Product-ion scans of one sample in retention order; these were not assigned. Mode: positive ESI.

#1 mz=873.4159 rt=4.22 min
572.2169 100
501.1769 64
643.2523 63
388.0944 46
473.1858 28
573.2165 26
644.2597 18
480.2764 14
502.1827 13
462.2633 11
756.3365 10
126.0222 9
86.0972 9
574.2174 9
256.1613 9
503.1844 7
389.1064 7
373.2437 6
481.2766 6
757.3445 6
474.1921 6
231.0595 6
273.0697 5
158.0422 5
645.2534 5
231.1621 5
455.1786 4
483.1593 4
187.1073 4
300.1599 4
185.1321 3
370.0827 3
496.2622 3
337.2477 3
460.2430 3
101.0711 3

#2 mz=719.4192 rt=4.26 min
229.1532 100
230.1556 17
481.2788 9
480.2751 8
215.1356 8
462.2655 8
129.1010 7
472.2647 5
126.0221 5
717.3878 5
482.2553 4
478.2596 4
187.1114 4
462.2375 4
496.2691 4
458.7797 4
185.0895 4
344.1416 4
335.2362 4
299.1595 4
263.1341 3
328.2241 3
498.2870 3
353.2447 3
200.1308 3
230.1123 3
159.1149 3
371.2639 3
449.2418 3
526.3022 3
272.1513 3
717.3386 3
217.0729 3
459.7788 3
298.1734 3
159.0825 3

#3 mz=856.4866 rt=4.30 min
599.8512 100
600.3527 66
600.8526 26
598.8456 10
496.2684 9
599.3438 7
480.2705 6
497.2733 6
601.3517 5
516.2953 5
355.2295 5
498.2778 4
462.2593 4
601.8626 3
185.1265 3
481.2696 3
478.2623 3
517.3029 3
842.4474 2

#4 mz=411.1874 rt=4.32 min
177.0523 100
145.0268 54
147.0420 43
178.0575 10
117.0320 9
119.0475 6
148.0485 6
146.0298 5
149.0592 5
218.1144 4
248.1283 3
235.1423 2

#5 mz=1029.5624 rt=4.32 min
480.2725 100
462.2627 92
498.2832 83
496.2677 69
516.2928 44
463.2664 30
514.2789 25
499.2866 24
481.2758 24
478.2574 24
497.2707 19
460.2458 13
464.2690 12
517.2988 10
479.2593 9
482.2783 7
337.2491 6
515.2837 6
500.2936 5
1011.5577 5
518.2970 4
512.2611 4
465.2750 4
461.2513 3
1029.5603 3
1012.5546 3
335.2330 2

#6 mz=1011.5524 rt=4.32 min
496.2690 100
462.2629 96
498.2841 87
480.2742 86
464.2780 64
516.2941 40
478.2568 32
497.2716 22
514.2781 21
463.2663 19
465.2807 17
499.2842 16
481.2772 15
482.2873 14
460.2465 13
517.2967 9
479.2624 7
500.2912 6
337.2504 5
461.2486 5
515.2821 5
466.2813 5
483.2934 4
335.2319 3
126.0190 3
995.5633 3
496.1852 2
353.2412 2
319.2390 2

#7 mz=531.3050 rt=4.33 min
462.2626 100
337.2487 68
126.0214 38
463.2677 34
227.1407 26
208.0636 22
335.2333 20
319.2390 19
197.1332 16
199.1430 15
338.2604 12
159.1154 12
460.2408 11
478.2674 11
227.1721 11
213.1588 10
211.1439 10
336.2346 9
187.1409 9
229.1570 8
481.2801 8
241.1929 8
185.0736 8
185.1338 8
241.1547 7
239.1788 7
480.2708 7
498.2855 6
295.2056 6
356.2675 6
225.1241 6
225.1642 6
161.1340 6
237.1612 6
175.1509 6
135.1161 6

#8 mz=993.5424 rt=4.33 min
496.2692 100
498.2812 78
464.2781 75
462.2657 59
480.2694 47
497.2722 39
478.2576 29
465.2839 22
337.2533 14
516.2876 13
499.2823 13
463.2701 12
479.2637 10
460.2534 9
482.2866 8
466.2863 6
335.2349 6
481.2695 5
186.1249 5
200.0923 5
400.2091 4
514.2892 4
478.2040 4
464.1895 4
726.3644 4
460.1978 4
126.0182 4
465.1828 3
496.1966 3
448.2323 3
237.1692 3
355.2579 3
868.5286 3
476.2480 3
500.2789 3
189.1286 3

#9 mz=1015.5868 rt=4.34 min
462.2634 100
480.2740 70
498.2836 61
463.2664 28
516.2950 24
481.2745 22
499.2887 18
464.2730 15
517.2966 8
337.2479 8
482.2770 6
500.2815 5
465.2772 4
496.2664 3
518.2982 3
338.2516 3
1015.5866 3
478.2560 2

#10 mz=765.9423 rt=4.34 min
462.2624 100
480.2742 69
498.2846 60
516.2947 30
463.2679 28
481.2769 24
464.2739 19
499.2859 16
337.2485 10
517.2986 8
500.2904 8
482.2704 6
518.2952 4
465.2765 4
480.1978 3
496.2673 3
319.2421 2
126.0232 2

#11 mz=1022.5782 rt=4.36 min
516.2926 100
498.2826 95
480.2772 54
462.2603 41
1015.5821 39
517.2997 34
1016.5889 34
499.2848 32
481.2801 20
463.2684 11
518.2900 10
483.2913 10
500.2856 10
1013.5746 8
1018.5833 7
1017.5728 7
498.2022 6
519.3008 6
496.2545 5
997.5892 5
501.2491 5
1020.5703 5
501.2875 4
500.3305 4
517.2413 4
1012.5431 4
754.3145 4
482.2823 3
482.2520 3
1019.0190 3
1014.5795 3
1019.6055 3
464.2719 3
460.2480 3
1003.4867 3
1016.4935 3

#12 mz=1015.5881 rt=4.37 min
462.2623 100
480.2693 89
498.2821 79
463.2606 45
516.2905 37
481.2798 28
337.2446 23
499.2892 22
464.2564 17
482.2786 15
517.2964 8
500.2768 8
480.1930 5
465.2675 5
1015.5866 4
518.2858 4
463.1812 4
501.2997 4
481.1731 4
488.3176 4
208.0591 3
462.1793 3
309.1536 3
277.1087 3
355.2580 3
217.1109 3
1009.6086 3
669.2615 3
1012.3535 3
841.4864 3
462.1039 3
1012.9503 3
368.1412 3
299.1284 3
482.1223 3
487.3045 3

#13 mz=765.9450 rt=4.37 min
462.2630 100
498.2853 55
480.2774 48
463.2690 36
516.2991 32
499.2835 19
481.2745 14
337.2506 9
464.2644 9
462.2082 7
517.3007 6
482.2734 6
338.2558 5
466.2735 4
498.2303 3
237.1347 3
480.2103 3
337.2171 3
319.2416 3
483.2852 3
491.1868 3
518.3166 3
646.7842 2
158.0817 2
187.1421 2
594.6533 2
208.0596 2
295.1968 2
703.7036 2
424.1582 2
764.4178 2
279.1425 2
279.1768 2

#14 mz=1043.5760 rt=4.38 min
1031.5884 100
498.2839 83
516.2991 69
1032.5879 63
480.2771 52
462.2646 33
538.2804 33
1033.5892 26
517.2987 23
481.2763 20
500.2900 18
534.3250 17
1034.5806 16
533.3180 15
499.2832 15
463.2678 13
539.2774 11
535.3287 10
263.1367 8
337.2502 8
464.2597 6
532.2880 6
1035.5963 5
527.3231 5
875.8387 4
240.7484 4
476.2431 4
859.3622 4
483.2950 4
538.2210 4
572.2277 4

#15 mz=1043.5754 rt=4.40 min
1031.5869 100
516.2943 71
1032.5901 69
498.2863 55
1033.5835 43
480.2745 36
499.2876 31
462.2645 30
533.3230 28
463.2671 25
481.2735 21
1034.5809 17
517.2946 17
538.2807 15
518.2979 10
500.2749 10
534.3163 8
534.3516 8
539.2924 8
482.2816 6
1033.4940 5
1015.5928 5
1036.5391 5
538.2257 5
532.3162 5
337.2514 4
535.3265 4
462.2087 4
868.1391 4
323.2297 4
996.5648 4
1031.4148 4
521.2996 4
540.2627 4
541.2644 3
559.3430 3

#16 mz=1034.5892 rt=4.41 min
462.2645 100
498.2856 88
480.2750 88
516.2961 44
463.2684 33
1031.5848 30
499.2890 29
481.2782 27
1032.5884 20
517.2997 14
464.2655 10
500.2875 9
482.2763 9
337.2502 6
518.2978 4
1034.5916 4
1013.5734 3
1014.5811 2

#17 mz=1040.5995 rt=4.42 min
1031.5856 100
1032.5940 60
498.2844 56
516.3002 44
1033.5912 38
462.2598 30
499.2876 28
480.2830 27
533.3259 26
538.2742 22
517.2956 21
481.2856 11
1034.5845 11
518.2918 10
1037.5919 9
500.2877 9
1036.5962 9
1031.4839 9
534.3342 8
337.2456 8
535.3251 8
1035.5936 7
539.3007 7
463.2651 7
1015.5806 6
464.2664 6
501.2948 6
1031.3672 5
498.2168 5
482.2772 5
217.1383 4
1033.4554 4
519.2592 4
520.3157 4
519.3177 4
215.1128 3

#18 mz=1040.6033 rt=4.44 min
1031.5896 100
516.2972 63
1032.5896 60
498.2823 48
480.2758 34
462.2644 31
533.3256 31
1033.5885 26
499.2846 24
538.2818 24
517.3040 13
463.2681 11
534.3304 11
1034.6012 10
539.2670 8
500.2843 7
482.2725 7
464.2670 7
1036.5702 6
1036.6182 6
518.2903 6
481.2801 5
535.3262 5
1013.5693 5
1032.3640 5
501.2879 5
540.2817 5
1031.4518 5
536.3299 4
465.2690 4
532.3259 4
1031.2991 4
337.2531 4
528.3843 3
483.2746 3
533.2579 3

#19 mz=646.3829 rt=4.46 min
215.1381 100
227.1752 18
462.2613 14
286.1716 13
216.1413 13
463.2721 7
240.1700 6
214.1226 6
497.2332 5
607.3648 5
337.2366 5
471.2292 5
327.2028 5
205.0961 5
550.2466 4
187.1154 4
228.1769 4
464.2717 4
199.1787 4
386.1578 4
392.1640 4
338.2520 4
141.0999 3
130.1060 3
427.2702 3
282.1821 3
285.1755 3
204.0985 3
224.0455 3
245.1066 3
460.2115 3
480.2664 3
498.2582 3
569.2629 3
607.4371 3
147.1187 3

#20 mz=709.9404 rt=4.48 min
214.1154 100
327.2007 50
244.1644 31
212.1011 19
299.2062 19
462.2563 16
215.1323 14
86.0957 13
546.8382 13
201.1138 9
357.2469 9
452.7011 9
463.2527 9
216.1380 8
300.2038 8
480.2765 8
640.4368 8
159.0668 7
326.1944 7
358.1631 7
369.1219 7
538.3046 7
214.0348 7
228.1799 7
143.1220 7
547.7765 6
227.1731 6
185.1658 6
245.1693 6
521.2628 6
566.2902 6
541.2986 6
330.1329 6
628.3458 6
198.0510 5
337.2497 5

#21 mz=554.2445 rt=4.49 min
554.2440 100
536.2357 12
227.1021 9
183.1472 8
249.1203 7
429.2142 7
518.2203 7
120.0856 7
86.0939 7
500.2280 6
229.1477 6
95.0495 6
337.2516 5
253.1283 5
165.1213 5
462.2651 5
235.1042 5
185.1658 5
159.0911 4
213.0817 4
156.0669 4
156.1142 4
159.1074 4
233.1685 4
248.1730 4
160.0911 4
375.1504 4
116.0678 4
247.1087 4
326.1857 4
271.2127 4
537.2497 4
217.1445 4
436.1707 4
231.1760 4
302.1547 4

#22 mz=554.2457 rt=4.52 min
554.2466 100
536.2343 17
537.2495 15
538.2304 9
120.0816 7
237.1653 7
201.1225 6
462.2737 6
501.1555 6
464.1693 5
139.0735 5
126.0274 5
147.0449 5
146.0244 5
204.0669 5
213.1556 5
236.0552 5
518.2318 5
185.1661 5
441.3071 5
301.1124 4
173.1288 4
215.1125 4
411.2635 4
217.0714 4
220.0783 4
518.2712 4
527.2618 4

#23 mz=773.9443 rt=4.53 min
462.2658 100
480.2764 75
498.2866 71
516.2977 38
463.2693 31
481.2798 22
499.2909 21
517.3010 11
337.2523 10
482.2769 7
464.2683 7
500.2887 7
518.2996 4
338.2547 2
465.2688 2

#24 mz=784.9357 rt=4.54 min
538.2816 100
462.2665 74
480.2757 59
498.2860 52
539.2816 32
516.3000 32
463.2693 25
540.2848 13
499.2910 12
520.2667 11
481.2826 9
464.2659 9
337.2498 8
518.3017 8
517.2975 7
537.2634 6
482.2721 5
480.2126 5
521.2925 4
500.2875 4
228.1845 4
339.2634 4
115.0585 3
541.2700 3
542.3007 3
534.3260 3
499.2156 3
464.2119 3
215.1451 3
148.0112 3
414.2559 3
476.1666 3
451.2596 3
186.1599 2
447.2280 2
187.1024 2

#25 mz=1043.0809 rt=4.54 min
1031.5895 100
1032.5896 68
516.2957 58
498.2887 54
1033.5992 35
480.2741 32
533.3261 28
462.2639 26
499.2892 19
517.3026 17
538.2776 16
518.2889 10
500.2904 10
481.2797 9
1034.5940 9
1035.5857 6
463.2743 6
535.3253 6
482.2815 5
539.2908 5
534.3178 5
498.2068 5
498.2399 4
1013.5777 3
499.2441 3
328.1579 3
340.1496 3
483.3014 3
537.2633 3
1014.5792 2
546.3023 2
1011.5561 2
259.0998 2
543.3133 2
428.2131 2
1043.0847 2

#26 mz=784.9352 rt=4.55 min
538.2787 100
462.2663 83
480.2757 48
498.2872 33
539.2828 30
463.2675 29
516.2980 17
540.2754 13
481.2816 10
337.2498 8
520.2698 7
499.2888 7
537.2605 6
500.2930 5
482.2754 5
517.2993 5
464.2687 5
227.1429 4
541.2740 4
319.2371 3
413.2748 3
516.2546 3
480.1745 3
501.2905 3
405.1706 2
521.2842 2
213.1548 2

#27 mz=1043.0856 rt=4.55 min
1031.5897 100
1032.5947 77
516.2968 67
498.2892 57
1033.5928 41
462.2693 36
480.2777 34
533.3286 33
538.2798 23
481.2776 22
517.3036 15
499.2859 15
1034.6038 12
463.2567 12
518.3053 10
500.2760 6
539.2843 6
482.2736 6
534.3243 5
1031.4462 5
1014.5824 5
464.2752 5
1032.4940 5
462.2259 4
337.2518 4
783.9040 4
535.3373 4
244.1541 3
483.2625 3
519.3010 3
613.3692 3
1016.5812 3
1035.6042 3
1015.5515 3
1015.6105 3
1039.5784 3

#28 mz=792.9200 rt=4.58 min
462.2660 100
480.2749 66
498.2920 48
463.2755 31
516.2989 28
337.2509 27
538.2848 26
464.2751 14
517.3080 12
533.3263 10
539.2830 10
481.2773 10
499.2925 9
554.2504 8
482.2995 8
338.2516 6
518.3162 5
540.2734 5
520.1866 5
133.0505 5
520.2715 5
500.2835 4
227.1751 4
299.1403 4
356.2702 4
382.1724 4
497.2875 4
534.2009 4
500.2000 4
265.1315 4
582.3028 4
341.1844 4
539.2068 4
187.1146 4
198.1363 4
455.2305 4

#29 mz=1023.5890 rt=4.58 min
516.2974 100
498.2899 70
480.2799 49
462.2684 43
1013.5856 28
499.3003 21
1015.5986 19
463.2731 19
481.2828 18
517.2996 15
1014.5936 15
538.2793 10
464.2655 10
518.3209 10
337.2566 10
1017.5026 9
500.2952 9
518.2925 9
1016.5942 8
482.2740 8
483.2914 7
480.2329 6
472.2265 6
516.2321 6
505.2427 6
499.2389 6
1014.5010 5
617.3478 5
997.5532 5
667.4247 5
1020.6325 5
481.2351 5
461.2429 5
517.2427 5
201.1317 4

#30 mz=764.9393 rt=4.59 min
462.2662 100
480.2727 60
498.2878 43
516.2933 27
463.2720 26
481.2875 21
499.2911 13
337.2527 11
517.3043 7
482.2770 7
464.2709 6
500.2890 5
244.1669 5
126.0201 4
465.2749 4
480.1664 3
518.3021 3
501.2925 3
274.1664 3
274.1137 3
763.3415 3
203.1437 3
141.0577 2
177.0596 2
150.0556 2
641.3737 2
200.1034 2
352.1666 2
219.0733 2
338.2225 2
554.2405 2
187.1133 2
453.2530 2
538.2871 2
649.3295 2
374.2491 2

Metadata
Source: Mus musculus
MS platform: maXis
Health: healthy
Material: jejunum
Extract: methanol-water (7:3)
Background: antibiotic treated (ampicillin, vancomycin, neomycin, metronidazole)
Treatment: vehicle gavage
Method: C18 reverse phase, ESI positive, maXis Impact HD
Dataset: Antibiotic Mice All Tissue
Keywords: Antibiotics, Bile Acids, Mice tissue
Accession: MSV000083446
